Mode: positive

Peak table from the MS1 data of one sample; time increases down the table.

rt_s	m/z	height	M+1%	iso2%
891	610.623	1.8e1	-	-
891	602.560	1.7e1	-	-
891	537.523	1.6e1	-	-
891	616.570	1.6e1	-	-
892	522.498	2.6e1	-	-
892	241.881	2.3e1	-	-
892	448.253	2.2e1	-	-
892	592.576	2.1e1	-	-
892	526.532	1.8e1	39	-
892	215.886	9.1e0	-	-
892	313.276	2.7e1	-	-
892	142.992	2.5e1	-	-
892	508.493	2.4e1	-	-
892	453.787	1.8e1	-	-
892	635.627	1.5e1	-	-
892	470.462	1.2e1	-	-
892	591.573	1.2e1	-	-
893	520.485	3.0e1	-	-
893	241.887	2.2e1	-	-
893	604.578	2.0e1	-	-
893	704.699	1.7e1	-	-
893	271.097	1.7e1	-	-
893	518.473	1.2e1	-	-
893	137.964	1.1e1	-	-
893	111.823	8.7e0	-	-
893	524.513	2.6e1	-	-
893	482.465	2.5e1	-	-
893	509.491	1.8e1	-	-
893	650.646	1.5e1	-	-
893	484.482	1.5e1	-	-
893	113.513	9.1e0	-	-
893	661.643	8.4e0	-	-
894	145.953	3.5e1	-	-
894	532.477	2.5e1	-	-
894	604.571	2.1e1	-	-
894	628.568	1.5e1	-	-
894	692.462	9.1e0	-	-
895	927.243	1.3e1	-	-
895	579.574	1.3e1	-	-
895	712.685	8.7e0	-	-
895	245.881	4.1e1	-	-
895	144.981	3.3e1	-	-
895	223.989	3.0e1	-	-
895	498.502	2.1e1	-	-
896	576.550	3.0e1	-	-
896	564.545	2.9e1	-	-
896	691.463	2.1e1	-	-
896	622.616	2.1e1	-	-
896	652.673	1.3e1	-	-
896	636.634	2.7e1	-	-
896	256.913	2.2e1	-	-
896	616.591	1.9e1	-	-
896	494.814	1.8e1	-	-
896	504.459	1.5e1	-	-
896	535.490	1.3e1	-	-
896	448.263	1.3e1	-	-
896	678.683	1.2e1	-	-
896	617.573	1.0e1	-	-
896	137.969	1.0e1	-	-
896	928.241	9.1e0	-	-
897	534.499	3.2e1	-	-
897	594.597	2.4e1	-	-
897	582.591	1.9e1	-	-
897	586.533	1.4e1	-	-
897	110.976	8.3e0	-	-
897	465.261	3.0e1	-	-
897	644.619	2.4e1	-	-
897	512.512	2.3e1	-	-
897	454.436	1.4e1	-	-
897	483.476	1.3e1	-	-
897	612.642	1.0e1	-	-
898	167.985	1.2e1	-	-
898	314.274	1.1e1	-	-
898	547.506	1.0e1	-	-
898	510.506	3.0e1	-	-
898	647.433	2.3e1	-	-
898	185.983	1.2e1	-	-
899	508.484	3.4e1	-	-
899	582.584	3.3e1	-	-
899	568.584	3.1e1	-	-
899	580.584	3.2e1	-	-
899	538.530	2.9e1	41	-
899	540.554	2.5e1	-	-
899	642.470	2.3e1	-	-
899	532.487	2.3e1	-	-
899	574.526	1.9e1	-	-
899	156.991	1.7e1	-	-
899	607.610	1.7e1	-	-
899	672.651	1.5e1	-	-
899	563.545	1.4e1	-	-
899	111.879	1.1e1	-	-
900	622.627	3.2e1	-	-
900	548.516	2.7e1	-	-
900	624.643	2.3e1	-	-
900	650.648	2.3e1	-	-
900	664.652	2.2e1	-	-
900	658.640	1.4e1	-	-
900	634.624	3.4e1	-	-
900	644.606	2.3e1	-	-
900	138.980	2.1e1	-	-
900	551.538	1.8e1	-	-
900	500.520	1.1e1	-	-
901	606.599	3.0e1	-	-
901	494.456	2.2e1	-	-
901	664.671	2.0e1	-	-
901	630.586	2.0e1	-	-
901	632.611	1.9e1	-	-
901	588.552	1.9e1	-	-
901	572.509	1.8e1	-	-
901	595.593	1.8e1	-	-
901	113.964	1.6e1	-	-
901	539.187	1.5e1	-	-
901	591.571	1.3e1	-	-
901	642.598	1.2e1	-	-
901	102.125	1.1e1	-	-
901	691.436	9.1e0	-	-
901	313.271	4.3e1	-	-
901	620.608	2.7e1	-	-
901	286.908	2.5e1	-	-
901	576.550	2.4e1	-	-
901	521.487	1.7e1	-	-
901	302.981	1.5e1	-	-
901	581.576	1.5e1	-	-
901	629.579	1.1e1	-	-
902	241.887	2.3e1	-	-
902	610.637	2.0e1	-	-
902	518.474	1.7e1	-	-
902	715.180	1.6e1	-	-
902	605.596	1.4e1	-	-
902	124.965	1.4e1	-	-
902	246.883	9.1e0	-	-
902	223.989	3.8e1	-	-
902	603.399	3.0e1	-	-
902	453.788	2.7e1	-	-
902	618.606	2.3e1	-	-
902	558.501	2.0e1	-	-
902	928.245	1.0e1	-	-
903	526.531	3.1e1	41	-
903	603.414	2.9e1	-	-
903	608.613	2.8e1	-	-
903	614.563	1.8e1	-	-
903	668.604	1.3e1	-	-
903	536.519	3.6e1	-	-
903	662.642	3.1e1	-	-
903	598.462	2.5e1	-	-
903	688.674	1.5e1	-	-
903	569.591	1.5e1	-	-
903	702.679	1.3e1	-	-
904	596.598	2.6e1	-	-
904	167.990	1.9e1	-	-
904	484.485	1.8e1	-	-
904	313.905	1.8e1	-	-
904	649.644	1.6e1	-	-
904	109.521	1.2e1	-	-
904	154.972	1.1e1	-	-
904	138.979	3.2e1	-	-
904	156.991	2.5e1	-	-
904	482.479	2.4e1	-	-
904	494.811	2.2e1	-	-
904	498.494	2.2e1	-	-
904	103.955	1.7e1	-	-
904	666.689	1.4e1	-	-
905	284.912	4.7e1	-	-
905	535.501	1.4e1	-	-
905	543.200	1.3e1	-	-
905	182.195	1.2e1	-	-
905	145.957	5.1e1	-	-
905	245.881	5.0e1	-	-
905	101.009	4.3e1	-	-
905	566.570	3.3e1	-	-
905	114.017	2.9e1	-	-
905	588.538	2.1e1	-	-
905	187.981	1.3e1	-	-
905	111.278	1.2e1	-	-
905	657.601	9.1e0	-	-
906	453.788	2.7e1	-	-
906	136.019	8.1e0	-	-
906	559.381	3.4e1	-	-
906	579.567	2.4e1	-	-
906	616.580	2.1e1	-	-
906	660.645	2.0e1	-	-
906	509.495	1.6e1	-	-
906	454.434	1.3e1	-	-
906	928.230	9.1e0	-	-
907	456.446	1.5e1	-	-
907	562.537	3.9e1	-	-
907	620.610	3.7e1	-	-
907	594.591	3.7e1	-	-
907	554.428	3.0e1	-	-
907	498.505	2.3e1	-	-
907	619.599	1.9e1	-	-
907	302.889	1.2e1	-	-
908	142.990	4.1e1	-	-
908	578.567	3.4e1	-	-
908	610.620	3.2e1	-	-
908	650.662	2.6e1	-	-
908	568.578	2.6e1	-	-
908	537.518	2.5e1	-	-
908	581.586	2.1e1	-	-
908	541.553	2.1e1	-	-
908	664.678	1.7e1	-	-
908	111.332	1.2e1	-	-
908	538.543	2.8e1	-	-
908	676.679	2.5e1	-	-
908	635.627	2.0e1	-	-
908	547.497	1.8e1	-	-
908	674.647	1.8e1	-	-
908	525.530	1.8e1	-	-
908	661.633	1.5e1	-	-
908	654.576	1.2e1	-	-
908	483.476	1.0e1	-	-
909	593.597	1.9e1	-	-
909	670.616	1.8e1	61	-
909	183.964	1.3e1	-	-
909	111.909	1.3e1	-	-
909	576.550	3.5e1	-	-
909	508.486	3.4e1	-	-
909	167.985	2.2e1	-	-
909	492.465	1.9e1	-	-
909	124.966	1.7e1	-	-
909	625.634	1.5e1	-	-
909	495.478	1.3e1	-	-
909	247.876	1.2e1	-	-
910	520.488	3.4e1	50	-
910	647.422	1.7e1	-	-
910	698.670	9.1e0	-	-
910	548.517	4.3e1	-	-
910	575.535	1.8e1	-	-
910	258.909	1.0e1	-	-
911	496.480	3.4e1	-	-
911	512.519	3.2e1	-	-
911	638.646	2.8e1	-	-
911	466.376	2.6e1	-	-
911	532.481	2.3e1	-	-
911	630.603	2.2e1	-	-
911	113.516	1.9e1	-	-
911	539.540	1.8e1	-	-
911	673.646	1.2e1	-	-
911	240.887	1.2e1	-	-
911	659.628	1.2e1	-	-
911	109.518	1.0e1	-	-
911	223.988	4.0e1	-	-
911	566.561	3.7e1	-	-
911	567.573	2.1e1	-	-
911	628.575	2.0e1	-	-
911	497.475	1.7e1	-	-
911	527.529	1.5e1	-	-
911	715.194	1.4e1	-	-
911	207.018	1.4e1	-	-
911	478.448	1.3e1	-	-
911	163.995	8.1e0	-	-
912	480.450	2.8e1	-	-
912	630.588	2.8e1	-	-
912	100.958	2.7e1	-	-
912	516.353	1.8e1	-	-
912	703.684	1.4e1	-	-
912	570.492	1.3e1	-	-
912	524.519	5.1e1	-	-
912	313.269	4.6e1	-	-
912	595.600	2.1e1	-	-
912	256.917	2.0e1	-	-
912	125.968	1.6e1	-	-
912	468.451	1.6e1	-	-
912	571.496	1.5e1	-	-
912	504.454	1.3e1	-	-
912	102.509	1.3e1	-	-
912	500.501	1.3e1	-	-
913	137.965	1.8e1	-	-
913	244.881	1.8e1	-	-
913	721.496	9.1e0	-	-
913	138.981	3.4e1	-	-
913	618.591	3.2e1	-	-
913	508.269	3.1e1	-	-
913	624.632	3.1e1	-	-
913	572.510	2.7e1	-	-
913	505.250	2.6e1	-	-
913	658.624	2.0e1	-	-
913	555.575	1.4e1	-	-
913	481.449	1.3e1	-	-
913	178.992	1.1e1	-	-
914	284.910	4.9e1	-	-
914	522.499	4.4e1	-	-
914	596.608	4.1e1	-	-
914	512.509	3.3e1	-	-
914	541.202	3.0e1	-	-
914	551.535	3.0e1	-	-
914	565.548	2.7e1	-	-
914	686.663	2.6e1	-	-
914	637.638	2.1e1	-	-
914	619.608	1.9e1	-	-
914	494.810	1.9e1	-	-
914	547.522	1.5e1	-	-
914	449.268	1.2e1	-	-
914	510.504	4.1e1	-	-
914	540.548	3.6e1	-	-
914	482.468	3.3e1	-	-
914	591.551	2.4e1	-	-
914	497.487	1.8e1	-	-
914	605.558	1.5e1	-	-
914	111.910	1.0e1	-	-
915	590.563	3.6e1	-	-
915	494.468	3.0e1	-	-
915	535.510	2.0e1	-	-
915	523.512	2.0e1	-	-
915	542.574	1.7e1	-	-
915	704.686	1.6e1	-	-
915	158.961	1.5e1	-	-
915	301.145	1.3e1	-	-
915	500.511	1.1e1	-	-
915	576.544	4.2e1	54	-
915	453.793	3.0e1	-	-
915	506.469	2.8e1	-	-
915	553.546	2.8e1	-	-
915	498.503	2.3e1	-	-
915	113.967	2.2e1	-	-
915	518.467	2.0e1	-	-
915	541.539	1.7e1	-	-
915	229.138	1.2e1	-	-
916	606.593	4.6e1	62	-
916	647.635	2.3e1	-	-
916	484.490	2.2e1	-	-
916	256.912	2.2e1	-	-
916	167.986	2.1e1	-	-
916	563.532	2.1e1	-	-
916	523.502	1.8e1	-	-
916	286.912	1.8e1	-	-
916	533.478	1.4e1	-	-
916	215.127	1.2e1	-	-
916	157.087	1.1e1	-	-
916	142.991	4.8e1	-	-
916	245.878	4.2e1	-	-
916	690.688	2.1e1	-	-
916	103.958	1.7e1	-	-
916	494.392	1.3e1	-	-
917	165.991	5.0e1	-	-
917	114.015	3.2e1	-	-
917	614.557	2.2e1	-	-
917	583.608	1.7e1	-	-
917	649.638	1.6e1	-	-
917	573.521	1.6e1	-	-
917	113.518	1.5e1	-	-
917	422.362	1.3e1	-	-
917	673.644	1.2e1	-	-
917	306.896	1.2e1	-	-
917	594.595	4.3e1	-	-
917	560.520	3.6e1	-	-
917	110.018	3.6e1	-	-
917	539.535	3.2e1	-	-
917	581.577	2.2e1	-	-
917	635.624	2.2e1	-	-
917	530.473	1.3e1	-	-
917	246.881	1.3e1	-	-
917	217.104	9.1e0	-	-
918	526.532	3.8e1	-	-
918	596.600	3.4e1	-	-
918	602.566	3.3e1	-	-
918	484.485	3.2e1	-	-
918	600.552	2.5e1	-	-
918	639.649	2.2e1	-	-
918	553.554	2.1e1	-	-
918	714.694	1.7e1	-	-
918	529.255	1.6e1	-	-
918	137.962	1.5e1	-	-
918	687.657	1.5e1	-	-
918	285.910	8.1e0	-	-
918	620.610	4.3e1	-	-
918	551.525	2.7e1	-	-
918	549.522	2.7e1	-	-
918	556.580	1.8e1	-	-
918	113.964	1.4e1	-	-
918	109.520	1.0e1	-	-
919	102.093	9.1e0	-	-
919	609.615	2.6e1	-	-
919	558.514	1.8e1	-	-
919	659.634	1.2e1	-	-
919	188.983	1.2e1	-	-
919	467.277	9.1e0	-	-
919	102.128	8.2e0	-	-
920	568.577	4.5e1	-	-
920	534.504	3.9e1	-	-
920	605.572	2.7e1	-	-
920	628.575	2.5e1	-	-
920	670.611	2.0e1	-	-
920	111.780	9.4e0	-	-
920	540.543	4.8e1	-	-
920	101.507	4.5e1	-	-
920	638.657	3.6e1	-	-
920	245.881	3.4e1	-	-
920	138.980	2.6e1	-	-
920	678.669	2.5e1	-	-
920	535.499	2.4e1	-	-
920	541.553	2.1e1	-	-
921	650.664	3.4e1	-	-
921	471.330	3.2e1	-	-
921	494.459	3.1e1	-	-
921	453.777	2.8e1	-	-
921	626.552	1.7e1	-	-
921	541.206	1.5e1	-	-
921	527.531	9.6e0	-	-
921	101.069	5.0e1	-	-
